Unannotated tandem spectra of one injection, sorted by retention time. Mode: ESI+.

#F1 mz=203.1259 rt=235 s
abundant (over 30%): [203.125]
less abundant (5 to 30%): [189.120,185.115,162.090,159.121,157.120,126.099,125.113,125.096,83.083]

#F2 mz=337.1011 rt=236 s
abundant (over 30%): [337.101]
less abundant (5 to 30%): [335.226,335.187,335.090,310.133,291.085,247.252,241.110,223.135,189.163]

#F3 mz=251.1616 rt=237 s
abundant (over 30%): [251.161]
less abundant (5 to 30%): [233.187,232.144,191.118,191.029,175.109,169.130,159.105,125.094,109.065]

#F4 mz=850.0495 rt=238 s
abundant (over 30%): [850.049,807.992]
less abundant (5 to 30%): [809.000,676.990,675.994,675.958,563.955,543.955,431.947,271.164]

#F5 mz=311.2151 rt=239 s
abundant (over 30%): [294.216,293.212,275.204,206.118]
less abundant (5 to 30%): [276.193,257.190,210.183,176.889,149.021,111.115]

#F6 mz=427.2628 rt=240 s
abundant (over 30%): [427.262]
less abundant (5 to 30%): [425.244,425.173,311.177,275.101,166.003,154.058,139.073,132.102,89.054]

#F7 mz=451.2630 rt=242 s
abundant (over 30%): [449.243,393.229,335.176,184.098]
less abundant (5 to 30%): [298.182,277.137,253.132,191.143,140.069,99.052]

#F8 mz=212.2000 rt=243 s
abundant (over 30%): [212.196]
less abundant (5 to 30%): [193.118,175.157,156.079,155.141,151.097,149.056,135.117,120.079]

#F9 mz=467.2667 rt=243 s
abundant (over 30%): [467.262,449.279,307.162,251.128]
less abundant (5 to 30%): [388.275,351.218,293.142,252.162,245.126,145.098]

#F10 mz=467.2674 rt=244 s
abundant (over 30%): [467.267,465.295,251.124]
less abundant (5 to 30%): [465.256,450.249,449.265,425.164,241.073,193.086,133.091]

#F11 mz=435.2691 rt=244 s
abundant (over 30%): [435.265]
less abundant (5 to 30%): [433.263,433.182,401.221,265.089,259.187,242.121,157.108,133.105,126.990]

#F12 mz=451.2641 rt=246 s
abundant (over 30%): [451.264,449.251,309.165,133.084]
less abundant (5 to 30%): [449.281,380.244,335.206,239.143,209.159,126.098]

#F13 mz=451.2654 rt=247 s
abundant (over 30%): [451.265,335.182]
less abundant (5 to 30%): [393.223,391.224,369.208,349.187,309.170,251.117,195.105,167.073]

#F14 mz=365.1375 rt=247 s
abundant (over 30%): [363.203,349.246,345.097,289.175,249.173,243.100,235.092,151.091,128.072,115.069]

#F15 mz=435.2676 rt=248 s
abundant (over 30%): [435.271]
less abundant (5 to 30%): [433.249,417.226,352.225,343.123,321.203,313.106,215.128,213.092,174.064]

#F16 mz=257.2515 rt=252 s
abundant (over 30%): [239.166,220.226,212.199,163.073,142.115]
less abundant (5 to 30%): [238.217,209.095,140.112,112.083]

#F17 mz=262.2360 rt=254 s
abundant (over 30%): [262.235]
less abundant (5 to 30%): [214.219,127.110,99.114]
low abundance (up to 5%): [245.168]

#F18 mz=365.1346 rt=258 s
abundant (over 30%): [365.137]
less abundant (5 to 30%): [331.228,313.122,244.109,239.131,227.094,199.150,191.065,167.072,121.070]

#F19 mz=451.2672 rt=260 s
abundant (over 30%): [451.270,449.300,449.241,340.109,271.143,251.122,225.080,219.132,184.073,93.069]

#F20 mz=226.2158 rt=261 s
abundant (over 30%): [226.219]
less abundant (5 to 30%): [209.153,181.122,147.122,127.107,109.079,109.064]

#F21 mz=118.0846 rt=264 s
abundant (over 30%): [118.085]
less abundant (5 to 30%): [118.137,118.112,118.053]

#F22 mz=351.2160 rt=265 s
abundant (over 30%): [351.213,349.201]
less abundant (5 to 30%): [349.249,333.198,315.195,315.098,293.168,267.162,186.139,167.106]

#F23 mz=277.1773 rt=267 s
abundant (over 30%): [259.193,217.100,196.209,195.203,145.082,117.067,111.115,97.093,85.105,83.086]

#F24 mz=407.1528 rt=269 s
abundant (over 30%): [407.156,192.096,121.101]
less abundant (5 to 30%): [331.250,257.180,211.116,210.135,195.111,177.129,125.095]

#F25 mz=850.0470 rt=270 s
abundant (over 30%): [808.008]
less abundant (5 to 30%): [809.016,675.988,431.950,420.279,249.907,245.931,232.919,229.145,183.126]

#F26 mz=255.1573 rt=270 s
abundant (over 30%): [237.220,195.139,193.164,191.139,89.057]
less abundant (5 to 30%): [238.212,219.214,191.185,123.083,109.098]

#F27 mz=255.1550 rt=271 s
abundant (over 30%): [237.231,195.136,97.070]
less abundant (5 to 30%): [253.200,220.222,219.142,196.143,153.117,137.093,107.078]

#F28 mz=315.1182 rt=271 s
abundant (over 30%): [149.061]
less abundant (5 to 30%): [299.175,298.282,262.231,243.213,221.197,197.141,161.132,150.063,105.038]

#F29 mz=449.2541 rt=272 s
abundant (over 30%): [433.274,413.332,309.212,289.149,275.177,261.089,259.153,225.109,155.081,153.053]

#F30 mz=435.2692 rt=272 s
abundant (over 30%): [435.275]
less abundant (5 to 30%): [433.246,411.181,375.170,352.179,294.210,223.151,208.140,185.994,125.054]

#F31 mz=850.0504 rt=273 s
abundant (over 30%): [850.044,808.987,807.987]
less abundant (5 to 30%): [756.391,675.969,455.982,431.945,329.202,227.921,211.142]

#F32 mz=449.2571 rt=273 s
abundant (over 30%): [449.260]
less abundant (5 to 30%): [447.281,447.233,433.207,407.159,309.174,263.165,257.142,177.084,155.101]

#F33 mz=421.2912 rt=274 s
abundant (over 30%): [419.310,419.228,419.197,403.283,401.262,370.175,367.101,246.214,226.969,178.094]

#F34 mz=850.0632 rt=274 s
abundant (over 30%): [850.057,809.023,808.008]
less abundant (5 to 30%): [563.998,451.970,431.942,299.939,254.154,248.924,245.940]

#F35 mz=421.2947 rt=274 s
abundant (over 30%): [421.292]
less abundant (5 to 30%): [419.260,404.282,320.156,306.115,294.184,265.088,129.065,116.066,111.084]

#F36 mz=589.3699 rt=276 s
abundant (over 30%): [277.187,221.122,207.105,193.090]
less abundant (5 to 30%): [278.189,235.136,208.107,179.074,125.135,111.120]

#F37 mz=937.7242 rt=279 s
abundant (over 30%): [685.579,343.292,240.230]
less abundant (5 to 30%): [686.579,344.295,241.231]
low abundance (up to 5%): [687.586]

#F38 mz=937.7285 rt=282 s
abundant (over 30%): [685.578,343.294,240.229]
less abundant (5 to 30%): [686.599,344.296,241.233]

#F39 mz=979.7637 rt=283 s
abundant (over 30%): [685.590,343.296,240.236]
less abundant (5 to 30%): [686.597,682.453,365.276,344.302,241.239,185.104,169.089]

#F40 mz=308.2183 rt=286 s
abundant (over 30%): [308.215,303.093,247.132,193.128,179.140,162.052,159.086,100.072,95.087,93.067]

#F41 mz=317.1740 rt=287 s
abundant (over 30%): [299.167]
less abundant (5 to 30%): [315.163,300.160,262.235,241.122,195.136,150.067,149.056,130.056,97.101]

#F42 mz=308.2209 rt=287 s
abundant (over 30%): [281.154,255.109,235.077,229.082,224.097,175.070,162.059,161.051,137.055,107.044]

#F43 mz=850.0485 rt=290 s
abundant (over 30%): [850.057,808.003]
less abundant (5 to 30%): [809.007,675.985,655.982,319.930,299.929,245.939]
low abundance (up to 5%): [635.978,431.949]

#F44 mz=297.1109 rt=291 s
abundant (over 30%): [297.108,279.238,278.231,277.226,255.237,177.167,99.077]
less abundant (5 to 30%): [295.230,195.207,142.925]

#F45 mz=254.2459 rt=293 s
abundant (over 30%): [237.215,195.086,183.140,173.120,147.118,123.122,121.106,111.077,109.104,101.064]

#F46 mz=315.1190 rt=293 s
abundant (over 30%): [149.061]
less abundant (5 to 30%): [299.174,295.144,199.071,105.028,104.067]

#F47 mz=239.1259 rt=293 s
abundant (over 30%): [239.129,237.112,207.128,199.074,187.106,163.070,105.031,97.090]

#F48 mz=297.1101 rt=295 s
abundant (over 30%): [297.110]
less abundant (5 to 30%): [257.258,255.234,250.227,196.185,179.112,167.142,162.132,139.119,135.085]

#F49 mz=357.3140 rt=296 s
abundant (over 30%): [254.247]
less abundant (5 to 30%): [341.247,291.196,279.178,255.254,209.160,184.111,169.121,162.098,157.096]

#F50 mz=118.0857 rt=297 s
abundant (over 30%): [90.993]

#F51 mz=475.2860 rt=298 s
abundant (over 30%): [457.317,457.258,345.210,332.185,327.196,297.172,197.085,133.061,109.099,95.083]

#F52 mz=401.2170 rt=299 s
abundant (over 30%): [401.222,351.146]
less abundant (5 to 30%): [374.168,247.139,225.012,191.116,168.100,157.110,110.058,109.098]

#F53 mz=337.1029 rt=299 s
abundant (over 30%): [335.308,335.217,301.231,299.121,257.160,243.257,242.241,166.135,151.094,97.110]

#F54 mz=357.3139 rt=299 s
abundant (over 30%): [254.249]
less abundant (5 to 30%): [357.312,255.251]
low abundance (up to 5%): [351.149]

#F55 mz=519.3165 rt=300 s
abundant (over 30%): [485.335,456.974,325.208,210.086,177.116,173.146,173.086,169.124,119.047,113.139]

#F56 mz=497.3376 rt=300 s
abundant (over 30%): [171.136]
less abundant (5 to 30%): [313.239,303.208,234.148,231.133,215.160,211.197,172.134,169.111,121.098]

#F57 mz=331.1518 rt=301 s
abundant (over 30%): [148.988]
less abundant (5 to 30%): [295.237,295.191,241.104,223.159,189.112,154.090,149.059,123.077,121.064]

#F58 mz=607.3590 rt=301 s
abundant (over 30%): [331.152,183.177,99.119]
less abundant (5 to 30%): [605.431,246.135,155.183,148.992,142.996,133.097,109.103]

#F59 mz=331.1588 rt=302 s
abundant (over 30%): [331.161,148.988]
less abundant (5 to 30%): [251.203,247.119,233.085,209.079,203.198,190.145,181.162,166.987]

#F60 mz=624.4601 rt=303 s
abundant (over 30%): [622.054,622.012,331.156,316.279,280.263]
less abundant (5 to 30%): [317.291,298.285,281.254,239.191,148.989]

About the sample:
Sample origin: Homo sapiens
Acquired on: maXis
Preparation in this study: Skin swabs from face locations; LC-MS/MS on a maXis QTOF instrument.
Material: facial skin swab
Treatment: Colgate facial cleanser
Time: day 1, 0 hours after first use
Dataset: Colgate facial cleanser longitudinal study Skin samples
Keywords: Facial cleanser, skin, temporal
